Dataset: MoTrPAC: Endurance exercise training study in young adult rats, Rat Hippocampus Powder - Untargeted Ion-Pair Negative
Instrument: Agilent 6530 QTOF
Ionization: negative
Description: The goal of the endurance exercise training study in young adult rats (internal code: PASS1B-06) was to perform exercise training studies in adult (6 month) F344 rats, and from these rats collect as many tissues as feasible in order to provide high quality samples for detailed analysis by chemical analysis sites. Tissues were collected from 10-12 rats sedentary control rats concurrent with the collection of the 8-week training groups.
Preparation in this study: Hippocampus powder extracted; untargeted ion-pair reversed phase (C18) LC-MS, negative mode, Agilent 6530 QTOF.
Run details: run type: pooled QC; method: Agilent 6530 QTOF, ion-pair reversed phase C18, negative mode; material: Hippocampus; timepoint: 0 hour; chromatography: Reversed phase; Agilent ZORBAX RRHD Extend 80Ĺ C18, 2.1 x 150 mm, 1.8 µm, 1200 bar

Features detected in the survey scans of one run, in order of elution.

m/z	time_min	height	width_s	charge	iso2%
939.101	8.62	1.3e3	5	-	-
513.037	8.63	4.5e3	9	-	-
532.043	8.63	4.0e3	13	-	-
1163.105	8.63	3.1e3	7	1	-
835.058	8.63	2.2e3	17	-	-
608.030	8.63	2.0e3	9	-	-
453.015	8.63	1.9e3	14	-	-
915.111	8.63	1.8e3	5	-	-
568.047	8.63	1.7e3	4	-	-
537.993	8.63	1.3e3	9	-	-
586.048	8.63	1.2e3	15	-	-
920.035	8.63	1.2e3	10	-	-
817.050	8.63	1.2e3	11	-	-
901.028	8.63	1.0e3	12	-	-
628.067	8.63	1.0e3	11	-	-
885.056	8.65	3.5e3	10	-	-
1185.093	8.65	2.7e3	8	1	-
529.003	8.65	2.2e3	9	-	-
614.049	8.65	1.5e3	12	-	-
548.016	8.65	1.3e3	8	-	-
964.018	8.65	1.0e3	8	-	-
516.011	8.67	3.6e3	10	1	-
1011.310	8.67	1.9e3	10	1	-
772.034	8.67	1.4e3	4	-	-
879.039	8.67	1.3e3	8	1	-
557.281	8.68	2.3e3	10	-	-
970.033	8.68	1.9e3	10	1	-
600.988	8.70	1.4e3	11	-	-
387.028	8.72	1.1e3	7	-	-
983.994	8.75	3.8e3	28	-	-
306.077	8.75	1.1e3	9	-	-
506.156	8.77	2.4e3	6	1	-
528.139	8.77	1.2e3	4	-	-
517.286	8.78	3.4e3	6	-	-
130.945	8.80	1.5e3	16	-	-
59.015	8.83	1.5e3	36	-	-
675.111	8.93	1.6e3	4	-	-
601.308	8.97	4.8e3	5	1	-
604.283	8.97	1.2e3	5	-	-
682.181	8.97	1.2e3	4	-	-
328.045	8.97	1.2e3	5	-	-
1002.172	8.98	4.2e3	4	1	-
962.182	8.98	3.7e3	4	1	24
677.092	8.98	2.9e3	4	-	-
984.162	8.98	2.3e3	3	-	-
996.170	8.98	2.2e3	3	-	-
753.083	8.98	1.5e3	12	-	-
871.175	8.98	1.5e3	7	-	-
734.066	8.98	1.2e3	3	-	-
733.050	8.98	1.1e3	14	-	-
762.069	8.98	1.0e3	13	-	-
844.360	9.00	3.4e3	8	-	-
960.207	9.00	3.3e3	13	1	-
306.077	9.00	3.0e3	7	-	-
671.077	9.00	2.4e3	12	1	-
974.203	9.00	1.4e3	13	-	-
939.202	9.00	1.3e3	11	-	-
950.697	9.00	1.3e3	7	-	-
802.314	9.00	1.1e3	11	-	-
1118.308	9.00	1.0e3	4	-	-
948.171	9.02	1.3e3	7	-	-
631.059	9.02	1.0e3	8	-	-
1113.234	9.02	1.0e3	8	-	-
652.172	9.03	1.8e3	8	1	-
1090.755	9.03	1.4e3	10	2	-
261.073	9.07	2.4e3	6	-	-
667.065	9.08	2.7e3	10	1	66
731.102	9.08	2.0e3	11	1	-
928.212	9.08	1.7e3	7	2	-
661.128	9.08	1.4e3	5	-	-
917.216	9.08	1.3e3	7	2	-
845.361	9.08	1.1e3	10	1	-
561.313	9.10	3.1e3	6	1	-
636.129	9.10	2.7e3	12	-	-
773.198	9.10	2.6e3	6	1	-
275.089	9.10	2.2e3	6	-	-
247.058	9.10	1.9e3	5	-	-
1007.236	9.10	1.4e3	5	-	-
303.120	9.10	1.2e3	5	-	-
975.205	9.10	1.1e3	12	-	-
1102.747	9.10	1.1e3	10	-	-
952.225	9.10	1.0e3	7	-	-
881.191	9.12	1.5e3	6	1	-
1166.273	9.12	1.4e3	7	-	-
651.099	9.12	1.3e3	11	-	-
1029.217	9.12	1.3e3	6	-	-
485.102	9.13	3.7e3	7	-	-
740.088	9.15	1.7e3	13	-	-
1097.252	9.15	1.6e3	4	1	-
1038.021	9.17	3.4e3	8	1	-
397.038	9.17	2.2e3	5	-	-
1148.220	9.17	1.5e3	4	1	-
279.011	9.17	1.3e3	7	-	-
117.020	9.18	2.6e3	10	-	-
888.118	9.18	1.5e3	8	-	-
1191.218	9.18	1.0e3	7	-	-
629.134	9.20	2.5e3	9	1	-
860.130	9.20	1.4e3	5	-	-
882.110	9.20	1.2e3	8	1	-
747.106	9.20	1.0e3	5	-	-
866.143	9.22	3.8e3	8	-	-
1093.144	9.22	1.2e3	7	-	-
979.162	9.22	1.1e3	6	-	-
1076.154	9.23	4.9e3	4	-	-
1077.176	9.23	3.8e3	6	1	-
768.127	9.23	2.5e3	7	-	-
304.062	9.23	1.8e3	7	-	-
78.960	9.23	1.6e3	7	-	-
670.051	9.23	1.5e3	5	-	-
1001.144	9.23	1.2e3	5	-	-
887.101	9.25	4.8e3	5	-	-
676.065	9.25	4.6e3	5	-	-
645.333	9.25	4.0e3	7	1	-
1098.134	9.25	3.6e3	5	-	-
1054.170	9.25	3.1e3	4	-	-
236.024	9.25	3.0e3	6	-	-
557.092	9.25	3.0e3	6	-	-
909.080	9.25	2.6e3	6	-	-
443.047	9.25	2.6e3	6	-	-
761.039	9.25	2.2e3	4	-	-
1099.154	9.25	2.0e3	7	-	-
501.032	9.25	2.0e3	5	-	-
1120.117	9.25	1.8e3	5	-	-
210.029	9.25	1.6e3	6	-	-
790.107	9.25	1.3e3	8	-	-
1142.097	9.25	1.3e3	6	-	-
903.072	9.25	1.2e3	4	-	-
523.013	9.25	1.1e3	5	-	-
1115.126	9.25	1.1e3	6	-	-
1035.212	9.27	4.8e3	4	1	-
648.309	9.27	2.0e3	4	1	-
867.142	9.27	1.6e3	10	-	-
1023.127	9.27	1.1e3	4	-	-
1121.137	9.27	1.1e3	6	-	-
1041.041	9.27	1.1e3	44	-	-
868.139	9.28	4.7e3	5	-	-
931.136	9.28	1.9e3	4	-	-
953.119	9.28	1.9e3	4	-	-
717.124	9.28	1.5e3	5	-	-
890.120	9.28	1.3e3	4	-	-
862.130	9.28	1.1e3	8	-	-
61.989	9.30	4.5e3	8	-	-
1048.122	9.30	3.7e3	4	-	-
322.045	9.30	2.8e3	6	-	-
720.098	9.30	2.0e3	4	-	-
1031.082	9.30	1.8e3	4	-	-
1009.100	9.30	1.6e3	6	-	-
714.088	9.30	1.2e3	5	-	-
820.047	9.32	4.3e3	4	1	-
672.007	9.32	3.9e3	5	-	-
689.048	9.32	3.7e3	5	-	-
951.130	9.32	1.4e3	5	-	-
973.111	9.32	1.1e3	4	-	-
683.165	9.32	1.1e3	6	-	-
1197.051	9.33	1.9e3	7	-	-
912.111	9.33	1.4e3	12	-	-
1191.031	9.33	1.1e3	4	-	-
1179.196	9.35	4.8e3	5	1	17
133.015	9.35	3.3e3	4	-	-
1177.197	9.35	1.9e3	11	1	-
1169.055	9.35	1.3e3	5	-	-
934.093	9.35	1.1e3	10	1	-
603.005	9.35	1.0e3	10	-	-
969.047	9.37	1.1e3	5	-	-
778.047	9.38	2.3e3	9	1	-
664.974	9.38	1.6e3	5	-	-
810.170	9.38	1.4e3	7	-	-
800.031	9.38	1.2e3	8	-	-
1020.108	9.38	1.0e3	9	-	-
1178.117	9.38	1.0e3	9	-	-
826.090	9.40	4.7e3	9	-	-
643.117	9.40	2.7e3	10	1	-
823.082	9.40	1.6e3	8	-	-
837.039	9.40	1.3e3	7	-	-
975.113	9.40	1.3e3	15	-	-
922.074	9.40	1.0e3	7	-	-
1024.119	9.42	1.0e3	6	-	-
1016.098	9.43	2.2e3	11	1	-
662.102	9.43	1.3e3	7	-	-
535.037	9.45	4.6e3	8	1	-
819.072	9.45	3.3e3	9	-	-
580.057	9.45	2.4e3	11	-	-
742.115	9.45	2.2e3	8	1	-
953.137	9.45	2.0e3	10	1	-
841.060	9.45	1.9e3	8	1	-
994.115	9.45	1.9e3	9	1	-
827.093	9.45	1.8e3	10	-	-
890.134	9.45	1.4e3	7	-	-
726.031	9.45	1.2e3	11	-	-
931.161	9.47	2.4e3	6	1	-
1023.120	9.47	2.1e3	10	-	-
732.067	9.47	2.0e3	6	-	-
755.106	9.47	1.0e3	8	1	-
521.106	9.48	3.3e3	12	1	-
782.139	9.48	2.4e3	10	-	-
582.054	9.48	1.3e3	14	-	-
976.116	9.48	1.2e3	10	1	-
546.106	9.50	1.8e3	8	1	-
1195.151	9.50	1.4e3	6	-	-
284.089	9.50	1.3e3	4	-	-
435.120	9.50	1.2e3	9	-	-
1095.043	9.52	4.4e3	13	1	-
499.129	9.52	2.8e3	7	1	-
346.056	9.52	2.3e3	27	1	-
543.087	9.52	2.0e3	9	-	-
1044.095	9.52	1.6e3	8	1	-
88.041	9.52	1.2e3	15	-	-
602.040	9.52	1.1e3	13	-	-
1004.116	9.53	4.1e3	6	1	-
415.035	9.53	3.8e3	7	1	-
1000.110	9.53	3.7e3	5	-	-
1028.104	9.53	3.6e3	6	1	-
130.051	9.53	2.0e3	11	-	-
759.113	9.53	1.9e3	8	1	-
409.022	9.53	1.8e3	8	-	-
505.060	9.53	1.7e3	8	-	-
937.144	9.53	1.7e3	7	1	-
710.041	9.53	1.5e3	6	-	-
491.031	9.53	1.4e3	6	-	-
740.117	9.53	1.4e3	7	1	-
1026.096	9.53	1.4e3	5	-	-
708.105	9.53	1.1e3	7	-	-
907.070	9.53	1.0e3	7	1	-
686.123	9.55	4.2e3	8	1	-
612.064	9.55	2.5e3	7	-	-
688.057	9.55	1.6e3	8	-	-
273.966	9.55	1.1e3	10	-	-
1126.081	9.55	1.0e3	4	-	-
387.043	9.57	3.3e3	10	-	-
1177.151	9.57	1.4e3	6	1	-
831.077	9.57	1.2e3	6	-	-
456.048	9.58	3.8e3	6	-	-
675.059	9.58	1.9e3	6	-	-
653.078	9.58	1.8e3	5	-	-
478.031	9.58	1.6e3	5	-	-
673.053	9.58	1.2e3	5	-	-
415.095	9.58	1.2e3	6	-	-
649.365	9.60	2.6e3	8	1	-
974.105	9.60	2.4e3	5	-	-
996.087	9.60	1.6e3	5	-	-
281.001	9.60	1.3e3	5	-	-
397.086	9.60	1.2e3	7	-	-
1147.144	9.62	2.0e3	5	-	-
662.047	9.62	1.8e3	6	-	-
1169.123	9.62	1.6e3	7	1	45
862.054	9.62	1.4e3	5	-	-
392.114	9.62	1.3e3	8	-	-
498.104	9.62	1.3e3	6	-	-
610.056	9.62	1.1e3	11	-	-
1192.196	9.62	1.0e3	5	-	-
736.360	9.63	3.3e3	6	1	-
1183.079	9.63	2.5e3	7	1	-
497.102	9.63	2.4e3	6	-	-
878.052	9.63	2.0e3	6	-	-
961.084	9.63	1.8e3	8	-	-
905.126	9.63	1.7e3	10	1	-
1170.216	9.63	1.5e3	4	-	-
771.063	9.63	1.5e3	4	-	-
659.112	9.63	1.2e3	5	-	-
574.061	9.63	1.1e3	12	-	-
927.109	9.63	1.1e3	10	-	-
928.108	9.63	1.0e3	10	-	-
810.050	9.65	4.5e3	5	1	-
382.100	9.65	4.1e3	8	1	-
834.087	9.65	3.6e3	6	1	-
665.023	9.65	3.3e3	7	-	-
856.071	9.65	3.1e3	6	1	-
1084.091	9.65	3.0e3	5	1	-
832.035	9.65	2.2e3	5	-	-
1106.066	9.65	1.6e3	7	1	-
884.141	9.65	1.4e3	7	-	-
709.028	9.65	1.3e3	12	-	-
678.026	9.65	1.3e3	4	-	-
547.002	9.65	1.2e3	7	-	-
1041.041	9.65	1.1e3	26	-	-
963.149	9.65	1.1e3	6	-	-
682.128	9.66	2.2e3	10	-	-
939.106	9.66	1.6e3	5	-	-
740.024	9.66	1.4e3	6	-	-
917.123	9.66	1.4e3	6	-	-
275.018	9.66	1.3e3	6	-	-
591.094	9.66	1.2e3	8	-	-
687.051	9.68	4.0e3	9	-	-
1045.052	9.68	3.8e3	8	1	18
1130.073	9.68	2.1e3	5	1	-
672.022	9.68	2.1e3	6	-	-
718.042	9.68	1.7e3	7	1	-
1067.031	9.68	1.6e3	6	-	-
138.971	9.68	1.5e3	5	-	-
1152.054	9.68	1.3e3	5	-	-
694.002	9.68	1.2e3	6	-	-
1054.168	9.68	1.0e3	6	-	-
984.041	9.70	4.2e3	4	-	-
962.069	9.70	4.0e3	5	1	-
135.030	9.70	2.7e3	7	-	-
678.097	9.70	2.7e3	6	1	-
929.007	9.70	2.1e3	6	1	-
357.075	9.70	2.1e3	4	-	-
1108.091	9.70	1.8e3	6	-	-
968.046	9.70	1.7e3	5	-	-
1006.032	9.70	1.4e3	6	-	-
846.021	9.71	4.6e3	6	1	-
868.002	9.71	3.3e3	4	-	-
463.999	9.71	2.5e3	6	-	-
889.986	9.71	2.1e3	4	-	-
146.967	9.71	1.9e3	5	-	-
526.998	9.71	1.9e3	7	-	-
716.111	9.71	1.6e3	9	-	-
424.978	9.71	1.4e3	6	-	-
790.075	9.71	1.2e3	8	1	-
402.995	9.73	4.7e3	5	-	-
693.391	9.73	3.7e3	7	1	-
504.077	9.73	3.5e3	6	-	-
806.999	9.73	1.8e3	6	-	-
930.475	9.73	1.1e3	9	1	-
696.367	9.75	2.1e3	7	-	-
678.016	9.75	1.9e3	6	-	-
656.031	9.75	1.2e3	5	-	-
814.080	9.75	1.0e3	3	-	-
1185.091	9.76	2.2e3	6	1	-
1146.070	9.76	1.7e3	5	-	-
137.038	9.76	1.6e3	4	-	-
827.044	9.76	1.5e3	9	-	-
561.968	9.76	1.1e3	7	-	-
500.961	9.76	1.1e3	6	-	-
1004.990	9.76	1.0e3	6	-	-
539.985	9.78	2.9e3	5	1	-
1079.935	9.78	1.9e3	4	1	-
59.015	9.78	1.6e3	17	-	-
620.913	9.78	1.3e3	3	-	-
522.945	9.78	1.0e3	6	-	-
605.108	9.80	3.8e3	6	1	-
507.140	9.80	3.1e3	7	1	-
780.387	9.80	2.6e3	7	1	-
1057.951	9.80	2.5e3	4	1	-
1177.904	9.80	1.4e3	4	-	-
777.412	9.81	3.9e3	6	1	-
709.115	9.81	1.6e3	7	-	-
1017.960	9.81	1.2e3	5	-	-
904.015	9.83	3.9e3	5	-	-
806.047	9.83	3.6e3	4	-	-
696.142	9.83	2.7e3	11	1	-
1107.141	9.83	2.4e3	4	1	-
1180.030	9.83	1.8e3	6	1	-
1068.119	9.83	1.8e3	5	-	-
119.036	9.83	1.1e3	8	-	-
306.077	9.83	1.1e3	10	-	-
662.098	9.83	1.1e3	11	-	-
1048.075	9.85	2.5e3	4	-	-
1102.079	9.85	2.2e3	4	-	-
1104.046	9.85	1.7e3	5	1	-
1147.044	9.85	1.2e3	10	-	-
798.934	9.86	4.7e3	6	-	-
820.916	9.86	2.7e3	4	-	-
782.015	9.86	2.1e3	7	-	-
1169.093	9.86	1.9e3	6	1	-
1160.911	9.86	1.7e3	4	-	-
1010.133	9.86	1.0e3	4	-	-
1045.140	9.86	1.0e3	4	-	-
1113.125	9.88	4.9e3	8	1	-
885.969	9.88	4.9e3	6	1	14
685.005	9.88	4.5e3	7	-	-
436.957	9.88	3.6e3	6	-	-
720.011	9.88	2.7e3	7	-	-
545.972	9.88	2.6e3	6	-	-
863.985	9.88	2.3e3	5	-	-
722.950	9.88	2.2e3	9	-	-
1046.983	9.88	1.9e3	6	-	-
641.205	9.88	1.9e3	7	-	-
907.951	9.88	1.5e3	7	-	-
951.142	9.88	1.2e3	7	-	-
869.048	9.88	1.2e3	15	-	-
1135.103	9.88	1.1e3	10	-	-
1084.925	9.88	1.1e3	7	-	-
1018.980	9.90	4.8e3	6	1	-
1062.945	9.90	4.3e3	6	1	-
807.045	9.90	2.6e3	8	-	-
912.073	9.90	2.4e3	7	-	-
345.010	9.90	2.2e3	8	-	-
740.394	9.90	2.1e3	7	-	-
905.964	9.90	2.0e3	5	-	-
737.416	9.90	1.7e3	9	1	-
972.999	9.90	1.5e3	7	-	-
951.017	9.90	1.3e3	7	-	-
999.108	9.93	4.1e3	7	1	-
1134.016	9.93	2.4e3	7	-	-
681.072	9.93	2.2e3	8	-	-
868.071	9.93	2.2e3	6	-	-
803.971	9.93	1.7e3	8	-	-
1112.029	9.93	1.5e3	8	-	-
441.042	9.93	1.4e3	7	-	-
612.009	9.93	1.2e3	15	-	-
686.049	9.93	1.1e3	7	-	-
741.994	9.93	1.0e3	7	1	-
739.005	9.93	1.0e3	7	-	-
1158.005	9.95	2.8e3	7	1	-
369.000	9.95	2.4e3	6	-	-
1022.952	9.95	2.1e3	4	-	-
1136.025	9.95	2.1e3	7	-	-
1171.961	9.95	1.8e3	9	-	-
